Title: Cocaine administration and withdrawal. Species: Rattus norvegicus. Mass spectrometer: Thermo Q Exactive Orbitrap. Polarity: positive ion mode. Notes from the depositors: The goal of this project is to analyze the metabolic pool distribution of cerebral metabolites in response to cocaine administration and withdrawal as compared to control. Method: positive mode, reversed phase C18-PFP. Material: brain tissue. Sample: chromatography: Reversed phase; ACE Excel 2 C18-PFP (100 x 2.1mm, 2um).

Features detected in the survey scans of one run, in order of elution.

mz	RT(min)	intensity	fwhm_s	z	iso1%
504.4	3.90	3.4e4	3	-	-
870.0	3.90	3.0e4	4	-	-
976.2	3.91	6.9e4	3	1	54
306.2	3.91	6.1e4	5	1	34
177.0	3.91	4.2e4	48	-	-
797.5	3.91	2.8e4	1	-	-
293.0	3.92	8.1e4	3	-	-
971.0	3.92	6.6e4	3	1	52
294.1	3.92	5.2e4	4	-	-
146.4	3.92	5.1e4	9	-	-
795.2	3.92	4.9e4	2	-	-
895.0	3.92	4.4e4	3	1	52
855.0	3.92	4.0e4	5	-	-
191.2	3.92	3.9e4	4	-	-
787.7	3.92	3.6e4	3	-	-
938.7	3.92	3.3e4	7	-	-
850.2	3.92	3.2e4	3	-	-
899.1	3.92	3.1e4	3	-	-
642.1	3.92	3.1e4	2	-	-
835.1	3.92	3.0e4	5	-	-
996.9	3.92	2.8e4	4	1	45
909.8	3.92	2.7e4	7	1	69
904.9	3.93	1.0e5	4	1	21
963.8	3.93	8.2e4	3	1	58
916.1	3.93	4.6e4	3	-	-
982.9	3.93	4.4e4	2	1	64
822.4	3.93	4.3e4	5	-	-
903.4	3.93	4.3e4	2	-	-
975.5	3.93	4.2e4	3	-	-
868.2	3.93	3.6e4	2	1	88
810.8	3.93	3.6e4	4	1	72
967.8	3.93	3.2e4	3	-	-
827.7	3.93	3.1e4	3	-	-
881.8	3.93	3.0e4	5	-	-
901.3	3.93	3.0e4	5	-	-
974.0	3.93	3.0e4	3	-	-
987.1	3.93	8.0e4	3	-	-
821.4	3.93	4.6e4	5	-	-
318.2	3.93	4.3e4	3	-	-
785.8	3.93	4.1e4	1	-	-
902.4	3.93	3.8e4	5	-	-
896.6	3.93	3.5e4	5	-	-
918.2	3.93	3.4e4	1	1	60
101.2	3.93	3.3e4	41	-	-
813.5	3.93	3.2e4	4	-	-
819.4	3.93	3.1e4	4	-	-
855.7	3.93	2.9e4	4	-	-
835.8	3.94	6.7e4	3	1	72
886.9	3.94	5.6e4	3	-	-
516.3	3.94	4.5e4	3	-	-
814.1	3.94	4.4e4	4	-	-
903.0	3.94	4.1e4	3	-	-
526.4	3.94	3.8e4	3	-	-
317.2	3.94	3.8e4	3	-	-
843.3	3.94	3.7e4	3	1	64
864.1	3.94	3.5e4	3	-	-
871.4	3.94	3.0e4	5	-	-
817.4	3.94	3.0e4	2	-	-
524.8	3.95	9.4e4	2	-	-
535.9	3.95	5.7e4	2	-	-
203.1	3.95	5.3e4	4	-	-
904.1	3.95	4.3e4	3	-	-
305.1	3.95	4.3e4	3	-	-
824.2	3.95	4.2e4	3	-	-
913.5	3.95	3.1e4	3	-	-
900.2	3.95	3.0e4	4	-	-
333.9	3.95	2.7e4	4	-	-
770.4	3.95	6.9e4	4	1	58
893.0	3.95	3.4e4	3	-	-
772.6	3.95	3.3e4	3	-	-
853.9	3.95	3.0e4	5	-	-
721.8	3.95	2.8e4	4	-	-
849.5	3.95	2.8e4	2	-	-
771.0	3.96	6.0e4	3	-	-
885.4	3.96	2.8e4	2	-	-
242.0	3.97	4.5e4	3	-	-
925.7	3.97	4.5e4	3	-	-
875.8	3.97	3.9e4	3	-	-
314.2	3.97	2.8e4	12	-	-
546.9	3.98	7.6e4	2	1	41
538.4	3.98	6.5e4	3	-	-
872.7	3.98	4.6e4	2	-	-
557.9	3.98	3.9e4	2	-	-
498.5	3.98	3.7e4	5	-	-
298.2	3.99	7.4e4	3	-	-
299.2	3.99	4.6e4	3	-	-
155.1	3.99	4.5e4	64	-	-
876.8	3.99	3.6e4	3	1	85
428.4	3.99	3.2e4	3	1	41
785.9	4.00	3.7e4	3	-	-
874.7	4.00	3.0e4	3	-	-
794.3	4.00	3.0e4	3	1	61
773.9	4.00	9.5e4	3	1	27
789.3	4.00	4.8e4	3	1	76
786.5	4.00	4.6e4	3	-	-
857.5	4.00	3.1e4	3	-	-
768.4	4.01	9.3e4	3	1	62
775.5	4.01	4.4e4	3	-	-
86.5	4.01	2.8e4	9	-	-
568.8	4.02	5.1e4	3	-	-
580.0	4.02	3.9e4	2	-	-
973.7	4.02	3.6e4	3	-	-
560.3	4.02	3.0e4	3	-	-
968.8	4.02	2.9e4	3	-	-
969.9	4.02	4.5e4	3	1	65
391.1	4.02	4.4e4	3	-	-
936.8	4.02	4.0e4	4	-	-
764.2	4.03	6.9e4	3	1	28
959.6	4.03	3.2e4	5	-	-
851.9	4.03	2.9e4	7	-	-
965.3	4.03	2.9e4	2	1	82
916.8	4.04	8.0e4	3	-	-
216.2	4.04	3.0e4	12	-	-
851.3	4.04	2.9e4	6	-	-
405.6	4.05	5.5e4	2	-	-
816.5	4.05	3.4e4	3	-	-
407.3	4.05	2.9e4	3	-	-
850.6	4.05	2.8e4	3	-	-
590.9	4.05	7.2e4	2	-	-
406.2	4.05	4.8e4	3	-	-
815.8	4.05	4.1e4	3	-	-
907.2	4.05	3.6e4	3	-	-
129.2	4.06	7.6e4	3	-	-
161.1	4.06	7.6e4	5	-	-
300.2	4.07	4.5e4	3	-	-
211.3	4.08	1.1e5	3	-	-
302.2	4.08	3.8e4	3	-	-
301.2	4.08	3.1e4	4	-	-
194.2	4.08	5.9e4	4	-	-
326.0	4.08	4.7e4	4	-	-
612.9	4.08	4.6e4	2	-	-
420.4	4.09	1.0e5	2	-	-
858.2	4.09	5.2e4	4	-	-
863.9	4.09	5.1e4	4	1	36
331.2	4.09	4.5e4	3	-	-
871.0	4.09	3.4e4	5	-	-
847.9	4.10	9.7e4	3	-	-
913.7	4.10	7.9e4	4	1	51
926.4	4.10	5.1e4	3	1	89
855.3	4.10	4.0e4	2	-	-
818.7	4.10	3.8e4	5	1	62
841.4	4.11	1.3e5	3	1	26
989.6	4.11	6.5e4	4	1	18
858.7	4.11	5.5e4	3	1	79
929.8	4.11	4.9e4	3	-	-
974.9	4.11	3.7e4	7	-	-
913.0	4.11	3.6e4	4	-	-
861.4	4.11	3.5e4	5	1	84
853.4	4.11	3.4e4	3	-	-
912.1	4.11	3.3e4	3	-	-
854.4	4.11	3.1e4	4	-	-
948.0	4.11	3.0e4	4	-	-
981.4	4.11	1.2e5	2	1	49
914.0	4.11	1.1e5	4	1	38
435.1	4.11	9.5e4	2	-	-
926.9	4.11	7.6e4	3	1	84
922.3	4.11	5.3e4	3	1	75
423.9	4.11	5.2e4	3	-	-
895.2	4.11	5.0e4	3	-	-
745.3	4.11	5.0e4	2	-	-
988.7	4.11	4.8e4	1	-	-
635.1	4.11	4.8e4	3	-	-
436.8	4.11	4.5e4	2	-	-
852.9	4.11	4.2e4	4	-	-
826.2	4.11	4.1e4	3	1	72
902.8	4.11	3.9e4	6	1	45
817.8	4.11	3.7e4	3	-	-
831.5	4.11	3.5e4	3	-	-
833.7	4.11	3.4e4	4	-	-
996.5	4.11	3.2e4	5	-	-
830.0	4.11	2.9e4	3	1	76
695.3	4.11	2.8e4	2	-	-
418.1	4.11	2.8e4	2	-	-
873.8	4.12	1.2e5	3	1	40
915.9	4.12	9.3e4	4	-	-
879.4	4.12	9.2e4	3	1	53
812.9	4.12	8.5e4	4	1	54
955.7	4.12	5.5e4	3	-	-
980.5	4.12	5.3e4	2	-	-
884.5	4.12	4.6e4	3	-	-
921.5	4.12	4.3e4	4	-	-
998.0	4.12	4.2e4	2	-	-
994.3	4.12	4.1e4	3	-	-
891.4	4.12	3.9e4	4	-	-
646.0	4.12	3.6e4	3	-	-
793.6	4.12	3.3e4	2	-	-
923.7	4.12	3.3e4	4	-	-
899.5	4.12	3.1e4	2	1	61
832.3	4.12	3.1e4	3	-	-
951.3	4.12	3.0e4	1	-	-
818.3	4.12	2.8e4	6	-	-
426.4	4.13	5.1e4	3	1	27
843.3	4.13	5.0e4	1	-	-
894.4	4.13	4.8e4	3	-	-
751.4	4.13	3.2e4	5	-	-
888.8	4.13	3.1e4	4	-	-
956.3	4.13	3.1e4	6	-	-
173.0	4.13	8.1e4	51	-	-
451.3	4.13	5.1e4	3	-	-
347.3	4.13	3.7e4	2	-	-
835.5	4.13	3.5e4	4	-	-
665.5	4.14	1.2e5	2	-	-
298.2	4.14	5.1e4	3	-	-
315.1	4.14	4.7e4	2	-	-
444.2	4.14	4.2e4	3	-	-
949.1	4.14	4.1e4	7	-	-
188.1	4.14	3.8e4	65	-	-
450.4	4.14	3.4e4	3	-	-
432.7	4.14	3.3e4	2	-	-
656.8	4.14	2.9e4	2	-	-
666.0	4.15	7.1e4	3	-	-
942.5	4.15	6.9e4	5	-	-
445.0	4.15	4.2e4	3	-	-
316.2	4.15	3.6e4	3	-	-
346.2	4.15	3.6e4	4	-	-
872.2	4.15	3.4e4	7	-	-
438.4	4.15	3.2e4	2	-	-
931.7	4.15	2.9e4	4	-	-
214.0	4.15	2.8e4	3	-	-
785.7	4.16	3.6e4	2	-	-
299.2	4.16	2.8e4	3	-	-
810.9	4.16	1.1e5	4	-	-
224.2	4.16	5.6e4	3	-	-
824.5	4.16	5.5e4	5	-	-
996.1	4.16	5.5e4	6	-	-
967.9	4.16	3.6e4	2	-	-
459.2	4.16	3.5e4	4	-	-
813.4	4.17	8.1e4	8	1	48
826.8	4.17	5.0e4	3	1	69
946.6	4.17	4.6e4	4	-	-
466.0	4.17	4.5e4	3	-	-
447.3	4.17	4.2e4	2	-	-
678.9	4.17	3.4e4	2	-	-
453.1	4.17	3.2e4	3	1	46
884.0	4.17	3.0e4	6	-	-
789.7	4.17	2.7e4	7	-	-
687.3	4.18	9.2e4	2	1	57
939.1	4.18	8.1e4	4	-	-
823.8	4.18	6.2e4	4	1	77
928.3	4.18	4.7e4	4	-	-
810.5	4.18	4.4e4	2	-	-
954.0	4.18	4.2e4	5	-	-
910.8	4.18	3.3e4	2	-	-
927.8	4.18	6.8e4	3	1	26
995.1	4.18	5.0e4	6	-	-
887.8	4.18	3.8e4	7	-	-
794.8	4.18	3.5e4	2	-	-
784.2	4.18	3.3e4	3	-	-
817.3	4.18	3.0e4	7	-	-
821.4	4.18	2.8e4	2	-	-
285.2	4.18	2.8e4	10	-	-
934.0	4.19	1.1e5	3	1	39
473.4	4.19	6.7e4	2	1	50
709.9	4.19	5.3e4	2	1	61
886.0	4.19	5.0e4	4	-	-
883.2	4.19	4.9e4	4	-	-
882.2	4.19	4.7e4	3	-	-
873.4	4.19	4.1e4	3	1	74
294.3	4.19	4.0e4	3	-	-
862.8	4.19	4.0e4	3	-	-
859.0	4.19	4.0e4	3	-	-
875.6	4.19	3.8e4	6	-	-
480.6	4.19	3.4e4	3	-	-
825.6	4.19	3.0e4	4	-	-
877.4	4.19	2.8e4	3	-	-
917.8	4.19	2.8e4	6	1	77
939.8	4.20	1.3e5	4	1	53
286.3	4.20	7.5e4	3	-	-
950.5	4.20	6.7e4	3	1	65
869.2	4.20	6.6e4	3	-	-
710.2	4.20	5.5e4	3	-	-
937.0	4.20	5.5e4	5	-	-
462.0	4.20	4.9e4	2	-	-
864.1	4.20	4.8e4	3	-	-
467.6	4.20	4.7e4	2	-	-
957.6	4.20	4.5e4	4	1	63
945.4	4.20	4.3e4	3	-	-
868.0	4.20	3.6e4	4	-	-
949.4	4.20	3.2e4	5	-	-
876.9	4.20	2.8e4	12	-	-
937.9	4.21	1.1e5	4	1	74
949.9	4.21	8.6e4	3	-	-
951.2	4.21	8.5e4	2	-	-
931.9	4.21	7.8e4	3	-	-
940.5	4.21	7.4e4	4	-	-
954.5	4.21	4.8e4	3	-	-
861.0	4.21	3.8e4	3	-	-
902.0	4.21	3.6e4	5	-	-
847.2	4.21	3.4e4	4	-	-
954.9	4.21	5.3e4	3	-	-
915.0	4.21	3.7e4	3	-	-
975.9	4.21	3.1e4	3	1	79
731.6	4.22	8.5e4	2	-	-
845.8	4.22	3.8e4	3	-	-
494.4	4.22	3.6e4	4	-	-
945.1	4.22	3.6e4	4	-	-
948.1	4.22	3.2e4	4	-	-
488.1	4.23	7.3e4	3	1	50
495.4	4.23	7.1e4	2	-	-
476.6	4.23	5.3e4	2	1	43
482.2	4.23	5.2e4	3	-	-
94.4	4.23	3.0e4	3	-	-
914.1	4.23	9.9e4	2	-	-
187.0	4.23	9.3e4	43	-	-
917.3	4.23	4.8e4	4	-	-
753.6	4.24	7.3e4	4	1	46
491.6	4.24	6.9e4	4	-	-
994.4	4.24	5.3e4	4	-	-
510.6	4.24	4.5e4	3	-	-
496.7	4.24	2.9e4	3	-	-
502.8	4.25	8.8e4	3	1	47
491.4	4.25	6.6e4	3	1	15
510.1	4.25	6.5e4	4	-	-
497.2	4.25	5.4e4	3	-	-
508.2	4.26	9.4e4	1	-	-
976.8	4.26	7.8e4	4	-	-
987.3	4.27	9.1e4	3	-	-
511.7	4.27	7.5e4	2	1	27
524.8	4.27	6.7e4	2	-	-
826.1	4.27	5.5e4	3	-	-
208.0	4.27	4.0e4	23	-	-
996.0	4.27	2.8e4	7	-	-
517.5	4.27	7.6e4	2	1	24
986.6	4.27	7.3e4	3	-	-
505.9	4.27	6.8e4	3	-	-
775.5	4.27	6.2e4	2	-	-
791.0	4.27	5.5e4	2	-	-
324.3	4.27	3.3e4	3	-	-
518.9	4.27	3.2e4	5	-	-
998.7	4.27	3.1e4	3	-	-
984.9	4.28	7.2e4	4	-	-
852.4	4.28	6.6e4	3	-	-
307.1	4.28	6.3e4	2	1	33
980.7	4.28	6.0e4	3	1	55
990.0	4.28	5.8e4	3	-	-
834.5	4.28	5.7e4	3	-	-
992.4	4.28	4.9e4	4	1	71
323.9	4.28	4.5e4	2	-	-
989.1	4.28	3.8e4	4	-	-
520.6	4.29	8.5e4	3	1	15
539.5	4.29	8.4e4	2	1	36
532.4	4.29	7.6e4	3	1	54
212.6	4.29	6.7e4	4	-	-
884.4	4.29	5.2e4	2	-	-
811.7	4.29	4.8e4	3	-	-
998.3	4.29	4.5e4	2	-	-
964.3	4.29	3.6e4	3	-	-
190.1	4.29	3.0e4	4	-	-
912.7	4.29	7.5e4	4	-	-
526.3	4.29	5.6e4	2	-	-
532.1	4.29	5.5e4	3	-	-
906.7	4.29	4.7e4	2	-	-
935.3	4.29	4.0e4	4	-	-
872.1	4.29	4.0e4	3	-	-
797.5	4.29	3.7e4	2	-	-
821.4	4.29	3.6e4	1	-	-
176.1	4.29	3.0e4	27	-	-
902.8	4.30	6.1e4	3	-	-
798.9	4.30	5.0e4	2	1	29
960.6	4.30	4.8e4	2	-	-
869.4	4.30	3.1e4	2	-	-
983.8	4.31	6.6e4	4	-	-
962.2	4.31	5.6e4	4	-	-
554.0	4.31	5.5e4	3	-	-
117.2	4.31	4.6e4	11	-	-
862.8	4.31	3.6e4	4	-	-
940.0	4.31	3.2e4	3	-	-
959.8	4.31	2.8e4	3	-	-
955.5	4.32	9.0e4	3	-	-
942.0	4.32	7.8e4	3	1	29
882.0	4.32	6.7e4	2	-	-
836.5	4.32	6.5e4	2	-	-
938.0	4.32	6.4e4	2	-	-
546.8	4.32	6.2e4	3	-	-
535.4	4.32	5.8e4	3	-	-
541.1	4.32	5.6e4	3	1	37
853.5	4.32	5.6e4	3	-	-
888.2	4.32	5.2e4	4	-	-
547.7	4.32	5.0e4	3	-	-
829.4	4.32	4.6e4	3	-	-
874.5	4.32	4.3e4	3	-	-
819.6	4.32	4.3e4	2	-	-
965.1	4.32	3.6e4	3	-	-
966.0	4.32	3.6e4	3	-	-
946.1	4.32	8.1e4	3	-	-
552.2	4.32	7.0e4	3	-	-
803.5	4.32	6.7e4	2	1	9
824.8	4.32	5.4e4	2	-	-
175.0	4.32	4.9e4	44	-	-
789.9	4.32	4.8e4	3	-	-
895.0	4.32	4.5e4	2	-	-
917.4	4.32	4.3e4	3	-	-
555.8	4.33	8.6e4	2	-	-
914.3	4.33	8.4e4	4	-	-
561.5	4.33	8.4e4	2	-	-
788.1	4.33	6.9e4	2	-	-
865.7	4.33	5.8e4	3	-	-
970.4	4.33	5.6e4	3	-	-
944.2	4.33	5.2e4	2	-	-
905.2	4.33	4.8e4	3	-	-
